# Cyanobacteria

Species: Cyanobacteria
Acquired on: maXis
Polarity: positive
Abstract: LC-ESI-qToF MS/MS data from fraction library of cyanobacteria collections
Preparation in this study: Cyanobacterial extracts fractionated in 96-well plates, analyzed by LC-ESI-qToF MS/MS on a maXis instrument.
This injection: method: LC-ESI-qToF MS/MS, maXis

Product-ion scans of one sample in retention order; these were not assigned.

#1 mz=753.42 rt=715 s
{"peak_list": {"685.43": 1000,"686.44": 469,"753.42": 170,"226.95": 163,"687.44": 162,"688.44": 59,"430.91": 56,"94.06": 43,"702.86": 40,"750.51": 39,"566.88": 37,"266.51": 35,"685.58": 35,"158.96": 33,"493.57": 33,"726.81": 32,"728.50": 32,"423.28": 31}}

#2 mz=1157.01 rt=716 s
{"peak_list": {"494.57": 1000,"495.57": 329,"226.95": 150,"498.90": 123,"1157.01": 91,"362.92": 83,"496.57": 65,"430.91": 59,"158.96": 49,"160.98": 43,"495.66": 43,"700.70": 42,"796.79": 41,"494.33": 39,"499.91": 38,"497.41": 38,"421.14": 36,"1042.80": 35,"1014.70": 34,"338.50": 33,"494.43": 33,"881.76": 33,"431.93": 32,"688.45": 32,"805.15": 32,"1136.72": 32,"686.56": 31,"829.28": 31,"1153.80": 31,"497.57": 30,"887.78": 30,"1078.85": 30,"1157.14": 30}}

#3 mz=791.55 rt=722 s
{"peak_list": {"791.54": 1000,"226.95": 326,"158.96": 190,"791.63": 138,"243.95": 103,"320.89": 100,"241.11": 96,"130.16": 94,"508.53": 94,"605.42": 92,"789.54": 90,"295.95": 86,"320.86": 86,"362.92": 82,"789.77": 80,"294.95": 79,"352.93": 79,"175.95": 77,"472.89": 77,"791.24": 77,"487.96": 73,"510.54": 73,"524.82": 73,"748.53": 73,"216.92": 71,"566.89": 71,"646.77": 71,"488.86": 69,"494.56": 69,"651.88": 69,"308.22": 67,"345.20": 67,"385.17": 67,"763.57": 67,"422.90": 65,"791.47": 63}}

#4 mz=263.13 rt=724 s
{"peak_list": {"263.12": 1000,"261.13": 481,"263.16": 160,"261.02": 109,"175.79": 85,"239.85": 83,"242.88": 82,"109.06": 72,"63.17": 68,"136.73": 68,"252.86": 65,"263.20": 50}}

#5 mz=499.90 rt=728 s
{"peak_list": {"226.95": 1000,"158.96": 214,"496.57": 169,"362.93": 154,"497.58": 131,"98.80": 46,"498.34": 46,"227.96": 44,"294.94": 43,"497.31": 42,"244.97": 41,"496.81": 41,"367.19": 40,"441.29": 38,"496.39": 38,"320.86": 37,"356.20": 37,"468.43": 36,"252.89": 34,"457.29": 34,"496.30": 34,"100.22": 33,"497.82": 33,"312.32": 32,"362.33": 32,"363.92": 32,"403.37": 30,"495.56": 30}}

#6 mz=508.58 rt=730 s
{"peak_list": {"508.58": 1000,"508.55": 732,"226.95": 92,"506.56": 76,"441.30": 57,"256.26": 56,"284.30": 49,"203.11": 47,"505.79": 43,"478.54": 41,"471.74": 40,"243.95": 40,"505.31": 39,"257.27": 37,"140.96": 37,"505.52": 35,"158.96": 34,"254.28": 33,"412.45": 33,"469.32": 33,"470.32": 33,"149.06": 33,"460.32": 33,"486.33": 33,"506.31": 33,"172.17": 32,"242.29": 32,"312.33": 32,"434.47": 32,"445.37": 31,"503.73": 31,"506.82": 31,"268.30": 30,"371.16": 30,"413.26": 30,"493.61": 30}}

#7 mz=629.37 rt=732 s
{"peak_list": {"629.37": 1000,"226.95": 346,"627.64": 188,"362.93": 176,"430.91": 169,"530.53": 150,"311.30": 140,"625.63": 121,"626.64": 114,"627.56": 104,"559.52": 101,"362.96": 96,"599.90": 96,"158.96": 90,"174.07": 90,"489.30": 87,"561.46": 87,"172.11": 85,"629.51": 84,"466.53": 80,"218.93": 77,"420.92": 77,"513.39": 77,"199.16": 75,"303.26": 75,"598.42": 75,"317.24": 73,"464.51": 73,"239.15": 72,"534.60": 72,"109.10": 70,"195.15": 70,"227.95": 68,"89.17": 65,"562.38": 65,"124.09": 63}}

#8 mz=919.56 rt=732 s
{"peak_list": {"919.56": 1000,"226.95": 976,"787.84": 512,"789.99": 484,"591.26": 411,"430.92": 402,"919.69": 362,"919.62": 325,"677.30": 297,"158.96": 281,"477.26": 276,"519.23": 272,"919.78": 228,"641.14": 224,"51.92": 219,"508.27": 203,"563.26": 203,"532.25": 199,"592.36": 187,"411.32": 183,"609.28": 183,"886.69": 183,"497.33": 179,"705.35": 179,"833.57": 179,"531.23": 175,"549.25": 175,"564.25": 175,"583.88": 175,"465.21": 171,"616.23": 171,"634.89": 171,"651.73": 171,"660.40": 171,"754.76": 171,"371.83": 167}}

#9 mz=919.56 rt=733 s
{"peak_list": {"226.95": 1000,"919.55": 590,"158.96": 339,"503.24": 339,"647.23": 257,"504.25": 232,"679.29": 232,"362.92": 223,"789.98": 217,"591.25": 199,"916.73": 190,"566.87": 183,"623.32": 183,"592.25": 174,"253.11": 159,"519.26": 156,"603.43": 156,"638.28": 153,"876.78": 153,"546.57": 150,"243.93": 147,"352.89": 147,"244.92": 144,"543.37": 141,"592.89": 141,"294.94": 138,"382.25": 138,"505.25": 135,"559.25": 135,"629.76": 135,"917.60": 131,"398.23": 128,"531.26": 128,"343.92": 125,"241.06": 122,"379.88": 122}}

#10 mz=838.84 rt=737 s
{"peak_list": {"226.95": 1000,"566.89": 521,"430.91": 243,"362.92": 237,"634.87": 224,"702.87": 223,"158.96": 196,"294.94": 118,"498.89": 91,"838.73": 88,"770.85": 75,"227.96": 73,"430.97": 72,"338.51": 70,"432.95": 68,"564.97": 68,"420.95": 65,"90.98": 64,"596.82": 64,"597.36": 63,"439.28": 61,"179.12": 59,"522.59": 56,"749.61": 56,"228.96": 55,"559.76": 55,"782.76": 55,"298.91": 54,"113.91": 51,"824.72": 51,"250.16": 50,"294.21": 50,"635.89": 50,"666.81": 50,"431.91": 49,"728.83": 49}}

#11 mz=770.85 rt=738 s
{"peak_list": {"226.95": 1000,"498.90": 327,"430.91": 289,"362.93": 216,"158.96": 214,"566.88": 206,"702.87": 84,"768.72": 79,"767.46": 72,"431.92": 68,"294.90": 60,"146.12": 53,"564.98": 53,"200.96": 52,"313.18": 52,"371.16": 52,"291.95": 51,"416.89": 47,"567.89": 47,"634.87": 47,"227.96": 44,"624.83": 44,"179.10": 43,"218.05": 43,"437.15": 42,"541.45": 42,"569.38": 42,"603.38": 42,"365.25": 41,"365.98": 41,"433.97": 41,"704.86": 41,"150.06": 40,"622.05": 40,"635.98": 39,"685.53": 39}}

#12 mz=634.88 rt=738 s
{"peak_list": {"226.95": 1000,"158.96": 819,"362.93": 794,"430.91": 606,"498.91": 274,"294.94": 201,"566.88": 138,"431.90": 114,"431.95": 107,"464.50": 103,"420.89": 94,"95.35": 88,"283.26": 87,"358.88": 87,"363.93": 87,"488.88": 87,"570.90": 85,"482.52": 83,"364.39": 81,"593.41": 81,"631.44": 81,"515.94": 79,"230.92": 77,"492.58": 77,"298.97": 76,"364.94": 76,"632.39": 76,"364.84": 74,"366.92": 74,"256.26": 72,"595.53": 72,"201.64": 70,"431.25": 70,"597.48": 70,"228.95": 68,"483.53": 68}}

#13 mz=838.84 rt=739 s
{"peak_list": {"226.95": 1000,"702.86": 437,"362.93": 400,"566.89": 389,"430.92": 352,"634.88": 263,"158.96": 120,"294.94": 85,"431.92": 85,"838.65": 81,"703.87": 73,"770.87": 70,"145.10": 68,"702.92": 64,"355.15": 63,"549.39": 59,"836.56": 58,"515.89": 56,"559.24": 56,"228.95": 55,"287.18": 55,"292.07": 55,"233.11": 54,"496.93": 54,"663.82": 54,"751.59": 54,"773.67": 54,"838.83": 54,"49.19": 53,"227.94": 53,"569.00": 53,"568.88": 51,"571.56": 51,"295.95": 50,"704.42": 50,"727.65": 50}}

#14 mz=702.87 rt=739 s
{"peak_list": {"226.95": 1000,"430.91": 868,"158.96": 388,"498.90": 388,"362.93": 282,"566.89": 230,"634.87": 122,"568.91": 101,"699.68": 91,"431.91": 84,"699.49": 81,"702.87": 72,"634.96": 65,"364.94": 64,"372.74": 61,"417.21": 61,"449.29": 57,"68.14": 56,"90.98": 56,"308.49": 56,"432.91": 56,"567.91": 54,"657.66": 54,"671.93": 54,"700.63": 52,"305.17": 50,"322.86": 50,"660.30": 50,"673.41": 50,"156.98": 49,"176.98": 49,"600.52": 49,"699.53": 49,"216.92": 47,"376.23": 47,"456.09": 47}}

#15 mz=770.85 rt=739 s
{"peak_list": {"226.95": 1000,"430.91": 394,"498.90": 374,"158.96": 290,"362.93": 290,"566.89": 244,"634.87": 169,"431.91": 167,"108.08": 101,"227.95": 98,"768.47": 94,"770.84": 84,"767.67": 71,"294.94": 69,"491.23": 67,"242.92": 65,"139.03": 64,"770.69": 64,"766.68": 62,"770.76": 62,"437.19": 61,"498.45": 61,"728.36": 61,"228.95": 58,"701.60": 58,"113.06": 57,"296.94": 57,"568.89": 57,"632.57": 57,"767.51": 57,"636.88": 55,"363.93": 54,"499.89": 54,"567.01": 54,"755.62": 52,"567.89": 51}}

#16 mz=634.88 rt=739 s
{"peak_list": {"226.95": 1000,"362.93": 628,"430.92": 582,"158.96": 279,"498.91": 194,"499.90": 130,"566.89": 128,"227.95": 127,"634.72": 87,"631.49": 84,"482.52": 73,"67.24": 70,"90.98": 69,"262.98": 69,"376.04": 69,"363.93": 67,"595.52": 66,"591.58": 64,"467.34": 61,"268.96": 60,"632.60": 60,"596.46": 58,"380.94": 57,"294.94": 55,"532.55": 55,"595.49": 55,"228.96": 54,"432.92": 54,"459.45": 54,"522.45": 52,"431.07": 48,"431.91": 45}}

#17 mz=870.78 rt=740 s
{"peak_list": {"226.95": 1000,"430.91": 359,"158.96": 225,"498.91": 192,"566.89": 163,"362.93": 124,"634.87": 109,"702.85": 109,"299.48": 105,"593.27": 105,"731.52": 104,"826.68": 100,"421.89": 96,"423.34": 96,"737.82": 94,"431.75": 91,"867.68": 91,"397.01": 87,"206.87": 83,"259.92": 83,"762.81": 83,"348.18": 81,"870.70": 81,"381.12": 78,"401.23": 78,"868.83": 78,"227.95": 76,"849.30": 76,"175.95": 74,"309.25": 74,"732.78": 74,"866.71": 74,"227.00": 72,"499.90": 72,"595.35": 72,"608.48": 72}}

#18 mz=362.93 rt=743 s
{"peak_list": {"226.95": 1000,"158.96": 534,"363.24": 92,"159.97": 77,"156.95": 70,"180.96": 70,"112.95": 66,"363.17": 64,"244.96": 58,"259.18": 56,"361.24": 43}}

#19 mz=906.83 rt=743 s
{"peak_list": {"226.95": 1000,"702.86": 267,"634.88": 252,"430.91": 245,"362.93": 239,"494.58": 154,"567.22": 149,"770.86": 148,"505.20": 144,"540.24": 144,"498.90": 140,"906.55": 129,"506.23": 126,"566.88": 126,"627.24": 115,"227.95": 111,"903.56": 108,"496.57": 102,"628.26": 99,"549.21": 98,"609.23": 98,"770.93": 96,"661.31": 94,"904.55": 89,"635.88": 88,"567.89": 87,"575.25": 87,"568.24": 80,"523.23": 79,"607.28": 79,"541.24": 78,"539.22": 77,"610.24": 69,"497.86": 68,"495.57": 65,"496.24": 65}}

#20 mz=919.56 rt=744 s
{"peak_list": {"503.24": 1000,"226.95": 841,"917.55": 690,"919.57": 648,"362.93": 590,"158.96": 477,"813.53": 423,"504.24": 326,"538.25": 289,"565.24": 284,"718.83": 280,"916.64": 272,"787.83": 264,"578.29": 260,"522.60": 255,"814.54": 255,"537.23": 251,"899.52": 251,"505.25": 247,"591.25": 247,"790.00": 239,"537.26": 230,"539.25": 230,"62.63": 222,"227.96": 213,"736.85": 209,"917.64": 209,"477.26": 205,"566.88": 205,"843.56": 197,"248.98": 193,"553.29": 193,"607.30": 193,"446.89": 188,"466.96": 188,"830.53": 188}}

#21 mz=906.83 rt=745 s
{"peak_list": {"226.95": 1000,"362.92": 428,"430.91": 384,"770.85": 339,"158.96": 323,"494.56": 283,"702.86": 252,"634.87": 248,"567.23": 223,"498.90": 196,"627.25": 185,"566.89": 172,"505.22": 132,"635.88": 129,"495.57": 127,"583.25": 111,"904.57": 108,"284.28": 104,"626.22": 94,"906.85": 94,"540.23": 89,"662.30": 84,"840.83": 84,"906.55": 84,"628.25": 83,"523.24": 80,"903.57": 78,"363.91": 76,"364.89": 75,"581.09": 75,"636.88": 75,"462.36": 73,"606.28": 73,"661.30": 73,"705.88": 73,"906.65": 73}}

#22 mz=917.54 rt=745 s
{"peak_list": {"917.54": 1000,"430.91": 602,"537.25": 508,"226.95": 425,"538.25": 409,"592.28": 381,"455.31": 359,"789.99": 359,"813.54": 343,"158.97": 337,"565.24": 332,"591.25": 332,"251.20": 309,"915.57": 309,"494.57": 298,"849.28": 293,"326.23": 287,"677.30": 287,"634.90": 282,"352.90": 271,"507.30": 271,"900.53": 271,"744.86": 265,"242.92": 260,"873.56": 254,"298.96": 249,"420.92": 249,"504.08": 249,"685.40": 249,"253.18": 243,"788.56": 243,"362.92": 238,"376.26": 238,"498.90": 238,"506.29": 238,"563.14": 238}}

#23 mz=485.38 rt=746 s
{"peak_list": {"485.38": 1000,"226.95": 104,"482.52": 99,"158.97": 58,"483.54": 53,"483.45": 40,"468.36": 40,"430.91": 37,"470.63": 35,"464.94": 34,"482.63": 34,"333.33": 34,"265.98": 33,"441.29": 33,"467.37": 32,"352.80": 30,"485.11": 30,"200.95": 29,"445.38": 29,"485.29": 29,"133.07": 29,"482.27": 27,"111.12": 27,"436.39": 27,"116.05": 26,"485.25": 26,"147.00": 26,"305.95": 26,"443.33": 24,"465.18": 24,"482.46": 24,"485.68": 24,"456.89": 24,"246.96": 23,"270.98": 23,"303.30": 23}}

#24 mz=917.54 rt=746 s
{"peak_list": {"917.54": 1000,"226.95": 674,"591.26": 335,"900.52": 242,"858.53": 229,"787.55": 219,"538.27": 213,"430.92": 203,"565.24": 203,"504.24": 200,"623.28": 187,"362.98": 184,"494.56": 181,"119.08": 171,"790.00": 168,"522.59": 165,"431.91": 161,"467.55": 161,"560.24": 161,"869.50": 161,"459.34": 158,"524.82": 158,"432.95": 155,"362.93": 152,"566.23": 152,"491.90": 148,"589.48": 148,"365.27": 145,"378.89": 145,"491.24": 145,"505.40": 145,"603.26": 142,"399.21": 139,"450.39": 139,"558.86": 139,"559.28": 139}}

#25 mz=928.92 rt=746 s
{"peak_list": {"466.53": 1000,"467.54": 567,"522.59": 146,"226.95": 140,"294.93": 112,"468.53": 111,"216.92": 77,"647.25": 72,"925.85": 55,"926.11": 55,"456.83": 52,"388.86": 51,"158.96": 50,"870.61": 50,"796.80": 49,"554.24": 48,"290.97": 46,"243.95": 45,"499.92": 43,"569.22": 43,"507.57": 42,"594.93": 42,"320.87": 41,"549.84": 41,"469.42": 40,"498.90": 40,"825.78": 40,"388.76": 39,"667.75": 39,"777.77": 39,"794.13": 39,"925.56": 39,"494.58": 37,"452.53": 36,"471.28": 36,"548.32": 36}}

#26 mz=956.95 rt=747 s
{"peak_list": {"494.56": 1000,"495.57": 488,"226.95": 133,"158.96": 115,"496.57": 88,"362.92": 65,"545.56": 57,"544.54": 55,"336.93": 47,"701.47": 47,"890.67": 46,"770.84": 45,"430.91": 44,"216.92": 44,"347.08": 42,"517.17": 42,"200.96": 40,"469.91": 40,"498.32": 39,"563.16": 39,"837.82": 39,"431.93": 38,"643.50": 38,"646.77": 38,"494.67": 37,"953.67": 36,"294.97": 36,"366.90": 36,"466.54": 36,"227.96": 35,"309.14": 35,"331.18": 35,"809.78": 35,"463.39": 33,"821.55": 33,"494.96": 32}}

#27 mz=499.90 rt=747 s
{"peak_list": {"226.95": 1000,"158.96": 412,"362.93": 248,"496.57": 216,"497.58": 136,"430.91": 126,"294.93": 98,"320.86": 94,"227.95": 91,"228.97": 84,"388.85": 81,"367.90": 57,"184.89": 56,"497.83": 56,"484.37": 54,"498.30": 52,"499.51": 52,"229.60": 49,"433.34": 48,"45.34": 47,"76.92": 47,"498.38": 47,"136.99": 43,"228.95": 41,"497.39": 41}}

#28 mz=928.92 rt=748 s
{"peak_list": {"466.53": 1000,"467.54": 578,"468.54": 109,"158.97": 55,"227.96": 44,"226.95": 41,"320.86": 36,"793.47": 36,"928.55": 36,"522.59": 35,"926.56": 34,"926.72": 34,"362.93": 33,"430.91": 33,"463.37": 32,"542.92": 32,"215.16": 31,"925.54": 31,"786.25": 31}}

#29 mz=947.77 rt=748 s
{"peak_list": {"485.38": 1000,"486.38": 255,"362.92": 196,"947.77": 189,"487.38": 150,"226.95": 113,"483.53": 77,"499.89": 64,"944.73": 64,"944.52": 62,"482.53": 61,"322.30": 60,"243.94": 58,"483.45": 53,"468.37": 52,"158.97": 51,"483.06": 49,"504.38": 49,"803.75": 49,"559.01": 47,"905.75": 46,"376.21": 43,"719.49": 43,"480.57": 42,"591.27": 42,"404.91": 41,"561.45": 41,"200.95": 40,"592.25": 40,"229.08": 39,"657.43": 39,"242.29": 38,"339.29": 38,"466.55": 38,"421.24": 37,"645.44": 37}}

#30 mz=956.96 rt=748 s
{"peak_list": {"494.57": 1000,"495.57": 507,"226.95": 164,"430.92": 64,"496.57": 43,"497.40": 39,"495.67": 37,"884.76": 37,"311.31": 36,"158.96": 35,"684.80": 34,"732.38": 34,"466.53": 32,"207.21": 31,"860.27": 31,"816.89": 30,"856.16": 30}}

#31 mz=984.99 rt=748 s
{"peak_list": {"522.60": 1000,"523.60": 533,"226.95": 259,"524.60": 145,"430.92": 132,"523.55": 93,"271.20": 92,"90.98": 87,"467.54": 79,"901.80": 79,"543.46": 77,"939.72": 77,"270.98": 76,"365.53": 76,"489.14": 76,"496.57": 76,"855.32": 76,"869.55": 76,"903.30": 74,"873.48": 72,"521.70": 69,"919.58": 69,"520.58": 66,"522.53": 66,"263.12": 64,"362.92": 64,"526.56": 64,"542.87": 64,"242.93": 63,"301.16": 63,"319.15": 63,"325.02": 63,"326.88": 63,"466.68": 63,"492.89": 63,"494.56": 63}}

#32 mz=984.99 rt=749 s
{"peak_list": {"522.60": 1000,"523.60": 542,"524.60": 189,"466.53": 157,"226.95": 135,"362.93": 115,"430.91": 104,"158.96": 94,"467.54": 74,"359.22": 68,"527.41": 65,"698.34": 63,"720.68": 62,"592.80": 60,"310.92": 58,"498.91": 58,"854.27": 58,"363.92": 57,"668.85": 57,"916.82": 57,"920.27": 57,"608.99": 55,"105.07": 54,"242.92": 54,"374.99": 54,"664.29": 54,"380.21": 51,"730.41": 51,"765.47": 51,"90.98": 50,"729.54": 50,"812.88": 50,"525.56": 49,"702.89": 49,"881.33": 49,"227.96": 48}}

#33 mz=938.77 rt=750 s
{"peak_list": {"226.95": 1000,"158.97": 155,"430.91": 147,"498.90": 117,"702.87": 111,"362.93": 96,"547.62": 83,"503.23": 82,"770.29": 82,"432.91": 76,"503.00": 71,"634.87": 69,"829.25": 69,"477.31": 68,"591.24": 68,"264.17": 67,"424.91": 65,"935.84": 64,"777.15": 62,"888.31": 62,"628.27": 61,"760.75": 61,"228.95": 60,"418.92": 60,"473.57": 60,"917.74": 60,"249.19": 58,"478.56": 58,"485.41": 58,"488.82": 58,"393.03": 57,"471.42": 57,"488.87": 57,"693.12": 57,"266.20": 55,"310.92": 55}}

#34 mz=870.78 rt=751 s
{"peak_list": {"226.95": 1000,"430.92": 443,"362.93": 332,"158.96": 221,"566.89": 189,"498.90": 172,"431.91": 170,"227.96": 156,"603.47": 132,"868.56": 120,"515.33": 109,"294.96": 103,"242.93": 101,"378.25": 99,"572.82": 99,"594.86": 97,"851.81": 97,"282.98": 95,"469.70": 95,"728.83": 92,"770.84": 92,"214.99": 90,"420.83": 90,"474.87": 90,"168.84": 88,"870.68": 88,"363.04": 86,"499.32": 86,"649.76": 86,"742.57": 86,"702.86": 84,"216.92": 82,"269.92": 82,"634.88": 82,"410.81": 80,"704.84": 78}}
